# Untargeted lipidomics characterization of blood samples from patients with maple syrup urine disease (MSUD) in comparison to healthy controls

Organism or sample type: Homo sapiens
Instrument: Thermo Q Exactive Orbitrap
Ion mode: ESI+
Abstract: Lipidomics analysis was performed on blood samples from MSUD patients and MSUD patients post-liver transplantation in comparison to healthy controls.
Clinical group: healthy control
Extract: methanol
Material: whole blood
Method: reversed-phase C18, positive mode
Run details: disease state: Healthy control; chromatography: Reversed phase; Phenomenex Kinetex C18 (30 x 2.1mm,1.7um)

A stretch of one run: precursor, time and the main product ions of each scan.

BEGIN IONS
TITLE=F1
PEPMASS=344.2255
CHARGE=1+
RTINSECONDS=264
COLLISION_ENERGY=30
59.0791 5
59.9733 4
88.0763 6
96.0724 5
241.2347 15
247.8337 5
284.2948 100
END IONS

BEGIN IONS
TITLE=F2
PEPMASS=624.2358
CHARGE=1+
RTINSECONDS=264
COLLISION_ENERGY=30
73.0474 52
78.9603 39
101.1006 55
149.1827 50
167.0556 66
195.9181 48
225.0428 100
239.0953 64
299.0618 60
322.2640 54
382.8243 47
END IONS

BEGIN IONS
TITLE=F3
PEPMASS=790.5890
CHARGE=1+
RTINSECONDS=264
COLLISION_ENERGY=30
59.9946 80
99.0488 81
128.1112 87
184.0735 100
303.2930 99
310.3518 99
END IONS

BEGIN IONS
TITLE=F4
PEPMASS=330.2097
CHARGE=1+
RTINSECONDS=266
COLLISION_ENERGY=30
53.8193 42
55.3261 44
56.7362 45
61.4530 47
69.6329 45
86.4021 46
91.5543 100
99.6427 49
122.5194 52
127.6793 47
154.7814 61
194.1048 55
204.2367 55
261.4281 50
END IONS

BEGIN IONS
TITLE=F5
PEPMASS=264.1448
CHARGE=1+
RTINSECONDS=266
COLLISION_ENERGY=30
116.0533 70
122.0187 37
159.8500 33
162.0421 36
170.0010 34
172.1149 100
END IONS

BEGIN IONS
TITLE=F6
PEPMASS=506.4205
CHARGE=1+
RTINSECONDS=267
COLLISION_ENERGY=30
72.0306 7
87.0676 9
88.1128 100
312.9990 10
END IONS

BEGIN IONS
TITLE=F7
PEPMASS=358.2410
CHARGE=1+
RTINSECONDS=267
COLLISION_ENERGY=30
55.4684 65
58.7347 80
70.7671 70
82.2127 79
85.2497 70
91.5520 100
93.9954 75
122.3707 82
179.6913 86
238.8874 93
END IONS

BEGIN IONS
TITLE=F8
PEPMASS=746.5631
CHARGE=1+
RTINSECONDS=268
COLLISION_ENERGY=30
65.9236 59
87.1243 67
89.0604 71
107.9341 63
109.8475 78
224.2636 65
298.3454 71
425.8253 82
552.0443 100
END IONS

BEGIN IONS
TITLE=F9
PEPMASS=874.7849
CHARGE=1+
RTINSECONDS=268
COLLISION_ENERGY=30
81.0702 62
95.0862 85
117.9719 66
196.1019 77
785.4080 100
END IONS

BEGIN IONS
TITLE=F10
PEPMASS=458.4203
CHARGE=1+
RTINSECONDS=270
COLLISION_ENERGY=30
59.0613 45
72.0148 11
88.1128 100
123.8881 10
END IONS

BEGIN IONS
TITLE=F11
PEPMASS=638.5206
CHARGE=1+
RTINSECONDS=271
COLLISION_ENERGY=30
89.0600 93
120.0253 83
133.0861 100
337.7605 87
END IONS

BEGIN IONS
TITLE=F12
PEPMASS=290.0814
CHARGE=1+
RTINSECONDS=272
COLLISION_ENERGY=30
127.0753 12
148.0244 11
169.0862 12
187.9778 25
205.9872 100
265.0014 12
END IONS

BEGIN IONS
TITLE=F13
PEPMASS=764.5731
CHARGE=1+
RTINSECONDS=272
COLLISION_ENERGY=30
63.9648 13
67.0663 10
68.0752 12
90.9932 11
94.0775 10
102.1283 100
107.9880 12
176.9587 12
177.0235 12
330.2079 14
509.0427 15
END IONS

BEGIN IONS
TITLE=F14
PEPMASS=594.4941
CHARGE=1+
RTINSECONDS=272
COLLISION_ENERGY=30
54.0808 39
89.0603 100
224.2156 62
403.3293 61
END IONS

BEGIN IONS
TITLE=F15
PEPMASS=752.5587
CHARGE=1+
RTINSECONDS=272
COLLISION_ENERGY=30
53.4522 20
54.5529 19
54.7428 19
66.6143 19
89.5091 27
91.5520 100
91.5575 46
102.1604 26
127.4054 26
135.2426 22
138.5097 25
346.2973 24
END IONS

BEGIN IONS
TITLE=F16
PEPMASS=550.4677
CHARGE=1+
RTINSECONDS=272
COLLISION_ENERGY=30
54.9008 54
71.9575 46
89.0603 100
226.7502 54
293.8669 57
334.7074 52
409.9954 57
END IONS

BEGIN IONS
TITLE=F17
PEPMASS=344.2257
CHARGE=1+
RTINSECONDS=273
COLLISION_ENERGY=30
59.9361 4
64.0557 5
151.1004 5
253.3114 5
260.9238 6
284.2946 100
END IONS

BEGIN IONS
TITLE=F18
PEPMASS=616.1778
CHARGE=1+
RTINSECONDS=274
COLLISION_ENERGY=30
60.9758 78
100.0927 96
118.9989 92
145.9171 88
279.1261 93
344.0550 100
391.2361 94
END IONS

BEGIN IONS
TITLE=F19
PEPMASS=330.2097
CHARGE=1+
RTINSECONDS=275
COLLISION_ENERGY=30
62.6357 20
91.5550 100
96.9277 23
101.5662 24
117.4526 25
188.8293 29
242.8732 26
END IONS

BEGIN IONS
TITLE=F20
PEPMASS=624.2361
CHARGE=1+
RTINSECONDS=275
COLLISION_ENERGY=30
167.7906 28
225.0432 76
239.0951 100
436.1758 31
494.3837 31
551.3480 37
END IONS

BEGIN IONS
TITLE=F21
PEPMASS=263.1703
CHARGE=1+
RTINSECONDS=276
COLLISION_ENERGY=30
62.9236 17
101.0093 22
104.9581 20
115.9137 18
119.0192 98
137.0299 41
161.0655 100
179.0766 59
203.7583 19
END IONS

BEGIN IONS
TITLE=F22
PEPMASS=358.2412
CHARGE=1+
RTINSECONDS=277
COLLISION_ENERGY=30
55.5159 72
57.6553 76
73.3265 93
81.4938 87
85.2610 80
88.1127 100
91.5515 82
97.4219 81
121.6697 83
128.0757 80
136.2623 85
END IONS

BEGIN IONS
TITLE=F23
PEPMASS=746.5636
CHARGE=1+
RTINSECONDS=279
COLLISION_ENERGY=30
65.9454 36
78.0670 34
80.9622 34
81.0903 46
89.0605 100
89.8634 33
94.8894 37
111.0668 39
233.9532 41
460.7626 43
473.2735 43
END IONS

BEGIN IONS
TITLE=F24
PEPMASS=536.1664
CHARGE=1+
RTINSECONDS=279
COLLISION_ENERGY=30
57.0662 38
69.9776 45
91.0587 50
299.0612 100
416.1003 53
END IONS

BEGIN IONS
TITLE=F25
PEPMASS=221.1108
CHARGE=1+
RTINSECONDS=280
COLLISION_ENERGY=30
73.0478 8
97.0286 11
109.8970 9
113.0237 60
161.0448 34
176.0678 11
221.1111 100
END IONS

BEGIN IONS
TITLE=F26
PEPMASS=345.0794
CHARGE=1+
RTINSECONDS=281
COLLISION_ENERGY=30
183.0263 29
253.1576 16
284.2947 100
285.2985 53
345.0785 64
END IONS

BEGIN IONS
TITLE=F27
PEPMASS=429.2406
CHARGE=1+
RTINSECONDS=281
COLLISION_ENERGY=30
59.0613 100
62.5116 20
79.9974 19
91.5534 78
189.6644 24
265.7917 24
END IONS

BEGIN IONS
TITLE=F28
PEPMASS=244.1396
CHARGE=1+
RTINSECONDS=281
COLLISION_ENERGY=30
101.0090 28
119.0194 100
137.0296 39
142.0350 59
160.0457 28
161.0661 69
179.0765 57
END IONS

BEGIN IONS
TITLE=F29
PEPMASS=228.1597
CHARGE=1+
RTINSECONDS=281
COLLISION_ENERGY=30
175.1467 35
205.9877 100
228.1590 64
END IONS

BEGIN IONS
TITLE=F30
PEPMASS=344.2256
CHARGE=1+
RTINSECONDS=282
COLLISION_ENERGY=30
54.9958 5
59.0106 5
69.0327 5
88.0763 6
88.9724 5
141.1520 5
163.9487 5
240.2317 6
241.2356 18
245.2162 7
284.2947 100
309.2260 6
END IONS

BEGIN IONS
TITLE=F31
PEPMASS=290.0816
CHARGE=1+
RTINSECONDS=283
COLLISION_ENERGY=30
94.0887 12
144.9026 11
169.0860 15
173.1125 14
187.9781 23
205.9877 100
246.0191 17
END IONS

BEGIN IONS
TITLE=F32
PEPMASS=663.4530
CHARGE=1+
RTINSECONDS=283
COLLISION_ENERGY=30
147.0303 77
205.1792 69
328.3596 70
439.6658 85
460.5329 85
495.2686 100
520.8076 73
END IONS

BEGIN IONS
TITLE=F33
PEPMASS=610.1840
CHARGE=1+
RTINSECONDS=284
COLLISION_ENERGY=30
224.1022 68
355.0722 100
545.1306 65
606.4691 69
END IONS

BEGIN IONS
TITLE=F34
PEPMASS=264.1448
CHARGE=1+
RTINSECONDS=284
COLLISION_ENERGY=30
116.0533 73
128.1217 56
172.1158 100
180.0778 81
END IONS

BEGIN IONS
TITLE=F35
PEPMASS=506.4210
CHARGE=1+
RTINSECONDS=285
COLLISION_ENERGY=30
80.6481 10
80.6534 12
88.1128 100
91.5548 58
95.3973 9
97.5075 13
98.1756 10
135.0865 12
289.4440 12
290.3518 12
END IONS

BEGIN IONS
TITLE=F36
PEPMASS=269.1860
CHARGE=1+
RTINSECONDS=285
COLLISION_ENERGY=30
104.9928 100
116.0149 9
223.1525 8
223.1807 39
269.1856 62
END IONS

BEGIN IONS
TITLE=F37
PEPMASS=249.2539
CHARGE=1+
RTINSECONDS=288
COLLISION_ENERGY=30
116.9635 7
118.1231 39
118.9835 7
132.1384 100
END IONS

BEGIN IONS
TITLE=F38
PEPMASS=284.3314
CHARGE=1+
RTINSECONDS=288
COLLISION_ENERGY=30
51.9390 4
68.0709 5
284.3308 100
END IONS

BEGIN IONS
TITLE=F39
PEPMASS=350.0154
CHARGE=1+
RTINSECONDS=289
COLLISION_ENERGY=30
110.0604 13
190.0152 22
190.0508 100
203.9176 18
204.9013 16
262.0362 23
296.8114 16
306.0255 30
350.0146 29
END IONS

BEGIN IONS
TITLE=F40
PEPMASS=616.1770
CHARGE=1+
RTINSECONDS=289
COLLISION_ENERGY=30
53.9347 37
91.4045 44
91.5509 60
91.5558 100
119.2080 46
119.6412 46
378.0377 59
485.6012 66
581.6598 53
END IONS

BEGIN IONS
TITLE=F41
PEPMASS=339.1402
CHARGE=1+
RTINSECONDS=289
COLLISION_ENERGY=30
160.0605 86
174.9016 21
177.0866 100
291.8267 19
339.1400 29
END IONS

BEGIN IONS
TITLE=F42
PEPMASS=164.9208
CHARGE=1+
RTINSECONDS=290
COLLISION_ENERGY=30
75.0832 35
91.0422 40
164.9201 100
END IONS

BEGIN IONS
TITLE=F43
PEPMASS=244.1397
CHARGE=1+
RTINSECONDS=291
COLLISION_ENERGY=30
50.9574 18
52.8977 23
101.0089 25
119.0193 77
137.0297 41
142.0350 72
160.0461 27
161.0661 100
179.0767 84
187.9773 24
END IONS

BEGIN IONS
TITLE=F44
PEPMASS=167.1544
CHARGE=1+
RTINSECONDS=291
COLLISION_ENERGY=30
66.9774 3
68.0533 2
105.8681 3
131.0061 3
138.1147 3
149.0236 4
167.1544 100
END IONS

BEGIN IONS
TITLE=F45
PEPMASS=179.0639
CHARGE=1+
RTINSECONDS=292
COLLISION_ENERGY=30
53.6225 9
56.3321 9
56.7111 10
57.7753 9
59.9673 11
66.4178 9
91.5516 21
96.7169 11
179.0640 100
END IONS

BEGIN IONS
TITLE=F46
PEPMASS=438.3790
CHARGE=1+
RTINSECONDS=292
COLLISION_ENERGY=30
50.3514 49
51.0299 42
52.1053 40
54.5806 44
64.7522 51
65.8297 44
75.6590 51
81.9876 49
91.5509 100
91.5557 88
101.9781 48
166.4502 62
171.7702 55
172.2777 54
END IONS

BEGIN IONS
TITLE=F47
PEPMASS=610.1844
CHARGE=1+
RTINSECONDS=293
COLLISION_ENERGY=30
73.0475 68
84.0923 53
91.0581 58
148.1384 67
252.1981 72
285.0096 100
355.0714 85
END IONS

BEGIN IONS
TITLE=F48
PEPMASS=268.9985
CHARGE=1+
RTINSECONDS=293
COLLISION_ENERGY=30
73.0668 11
104.9929 100
223.1803 39
227.0215 14
END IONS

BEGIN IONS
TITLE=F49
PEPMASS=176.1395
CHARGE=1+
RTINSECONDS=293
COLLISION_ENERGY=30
52.4173 35
54.8653 32
63.5467 31
64.2032 31
73.5376 33
77.1225 29
88.7396 31
100.8293 32
118.0863 100
164.3518 32
END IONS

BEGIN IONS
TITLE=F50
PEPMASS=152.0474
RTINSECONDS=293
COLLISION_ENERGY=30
58.0662 12
59.0739 16
90.9480 4
124.0758 6
152.0474 100
END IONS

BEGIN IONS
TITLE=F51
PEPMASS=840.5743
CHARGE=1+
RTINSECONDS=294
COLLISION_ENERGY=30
62.8545 34
69.3400 42
72.4111 37
77.2760 47
87.0915 44
88.0404 36
91.5529 100
91.5582 41
92.5428 40
95.2954 45
112.2799 40
174.7557 45
623.5829 44
END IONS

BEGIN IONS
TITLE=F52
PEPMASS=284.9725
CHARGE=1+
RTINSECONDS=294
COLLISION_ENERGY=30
91.5508 96
91.5557 99
97.4903 70
98.2147 62
154.9449 68
158.3442 66
167.6943 100
END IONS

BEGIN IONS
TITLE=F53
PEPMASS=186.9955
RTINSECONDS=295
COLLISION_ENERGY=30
81.9841 21
83.0857 20
88.0222 100
104.9927 60
END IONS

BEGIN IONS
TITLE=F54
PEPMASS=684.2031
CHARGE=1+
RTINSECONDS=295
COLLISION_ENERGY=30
87.8941 77
97.9637 74
114.9864 87
225.0424 80
239.2667 75
324.0010 80
359.0291 100
446.2749 95
END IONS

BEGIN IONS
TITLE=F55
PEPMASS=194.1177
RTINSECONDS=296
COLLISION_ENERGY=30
51.5595 7
52.1342 8
53.1562 7
56.4643 7
59.4373 9
64.0995 9
69.6201 10
85.4129 11
91.5536 11
96.0964 9
101.1424 11
135.0444 17
135.6150 9
194.1175 100
END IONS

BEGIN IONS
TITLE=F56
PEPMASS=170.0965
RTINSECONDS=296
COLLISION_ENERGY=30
86.0974 9
127.1117 11
128.9532 11
131.9977 10
170.0965 100
END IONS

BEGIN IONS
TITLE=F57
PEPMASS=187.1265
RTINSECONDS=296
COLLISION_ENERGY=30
55.9885 16
75.9837 17
88.0223 100
104.9926 72
187.1265 70
END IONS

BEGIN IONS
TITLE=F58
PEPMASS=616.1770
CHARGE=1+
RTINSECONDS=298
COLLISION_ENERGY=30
95.9823 65
233.9202 74
340.1595 90
616.1778 100
END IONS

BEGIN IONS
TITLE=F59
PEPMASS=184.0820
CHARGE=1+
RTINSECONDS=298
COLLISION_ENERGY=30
51.3300 60
90.8122 70
106.3841 76
119.0197 100
172.3161 75
174.6764 77
179.2435 86
END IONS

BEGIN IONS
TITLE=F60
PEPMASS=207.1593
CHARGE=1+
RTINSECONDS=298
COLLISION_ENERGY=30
51.9242 36
51.9715 44
73.0657 100
104.9706 46
143.8872 51
END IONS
